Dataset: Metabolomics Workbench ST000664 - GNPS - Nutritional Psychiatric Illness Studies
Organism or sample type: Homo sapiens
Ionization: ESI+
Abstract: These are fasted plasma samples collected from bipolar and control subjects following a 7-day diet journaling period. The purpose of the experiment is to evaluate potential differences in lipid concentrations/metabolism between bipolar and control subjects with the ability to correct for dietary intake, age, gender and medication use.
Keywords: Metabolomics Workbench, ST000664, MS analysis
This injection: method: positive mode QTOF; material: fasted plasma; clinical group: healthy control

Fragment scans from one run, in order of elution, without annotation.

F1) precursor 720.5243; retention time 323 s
720.5268 | 100; 500.4773 | 11; 518.4888 | 9; 690.9901 | 6; 184.0728 | 6; 621.3151 | 2; 621.3419 | 2; 680.4104 | 2; 100.1135 | 2; 280.2644 | 2; 718.2410 | 1; 519.5145 | 1; 461.7931 | 1; 346.0318 | 1; 558.5042 | 1; 654.4155 | 1; 86.0972 | 1; 185.0822 | 1

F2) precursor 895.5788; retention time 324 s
701.5513 | 100; 895.5806 | 18; 184.0736 | 18

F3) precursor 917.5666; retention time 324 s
723.5344 | 100; 664.4619 | 19; 917.5602 | 12; 540.4731 | 7; 721.1976 | 2

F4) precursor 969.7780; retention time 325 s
657.4725 | 100; 969.7842 | 99; 952.7513 | 37; 233.1734 | 7; 175.1322 | 6; 349.2531 | 4; 775.5642 | 3; 291.2122 | 3; 117.0912 | 3; 761.4911 | 2; 407.3104 | 2; 907.4857 | 2; 909.5015 | 2; 865.5241 | 1; 821.5297 | 1; 407.2905 | 1; 775.5248 | 1; 824.4670 | 1

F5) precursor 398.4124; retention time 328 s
59.0626 | 100; 381.2985 | 38; 319.1880 | 15; 381.3564 | 15; 357.1525 | 15; 340.3509 | 14; 264.2874 | 13; 204.1527 | 11; 150.0246 | 11; 303.9760 | 10; 278.0316 | 10; 149.0170 | 7; 157.0961 | 5; 209.1996 | 3; 81.0706 | 2

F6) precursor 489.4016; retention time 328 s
489.4030 | 100; 59.0631 | 19; 237.0827 | 13; 195.0329 | 11; 116.9678 | 7; 195.0436 | 5; 295.1490 | 4; 431.3353 | 4; 431.3554 | 4; 237.0932 | 4; 471.3837 | 2; 167.0788 | 2; 297.0256 | 1; 295.1326 | 1

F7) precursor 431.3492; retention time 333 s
237.0829 | 100; 195.0354 | 70; 116.9675 | 16; 166.0943 | 11; 167.0702 | 8; 165.0905 | 7; 193.0850 | 4; 134.9821 | 4; 167.0962 | 4; 163.1137 | 3; 275.1949 | 3; 149.0937 | 2; 413.3435 | 2; 207.1075 | 2; 184.0721 | 2; 177.1284 | 2; 164.1118 | 2; 403.3380 | 2

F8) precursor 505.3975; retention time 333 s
505.3943 | 100; 59.0630 | 84; 470.3653 | 7; 116.9678 | 6; 59.0832 | 3

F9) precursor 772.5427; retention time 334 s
772.5425 | 100; 184.0737 | 14; 712.5397 | 10; 653.4705 | 2; 711.5290 | 1; 653.4509 | 1; 652.4532 | 1; 529.4835 | 1

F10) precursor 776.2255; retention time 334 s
776.2257 | 100; 355.0668 | 43; 371.0999 | 38; 445.1164 | 21; 429.0875 | 20; 281.0483 | 19; 341.0168 | 17; 503.1042 | 14; 184.0733 | 12; 741.1862 | 12; 717.4453 | 11; 266.9983 | 7; 593.4537 | 7; 519.1342 | 6; 297.0790 | 5; 223.0637 | 5; 359.0285 | 3; 415.0350 | 3

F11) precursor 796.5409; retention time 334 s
796.5374 | 100; 737.4656 | 12; 613.4720 | 12; 711.5320 | 8; 652.4744 | 3; 591.4977 | 2; 184.0752 | 2; 465.2297 | 1; 652.4435 | 1; 734.5173 | 1; 528.4740 | 1; 793.9925 | 1; 631.4176 | 1; 738.5514 | 1; 297.2755 | 1; 765.5009 | 1

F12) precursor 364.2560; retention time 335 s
347.1602 | 100; 162.9461 | 92; 364.2525 | 82; 170.1314 | 76; 250.2583 | 64; 195.0351 | 34; 347.1931 | 30; 104.1072 | 22; 347.3298 | 10; 59.0664 | 4
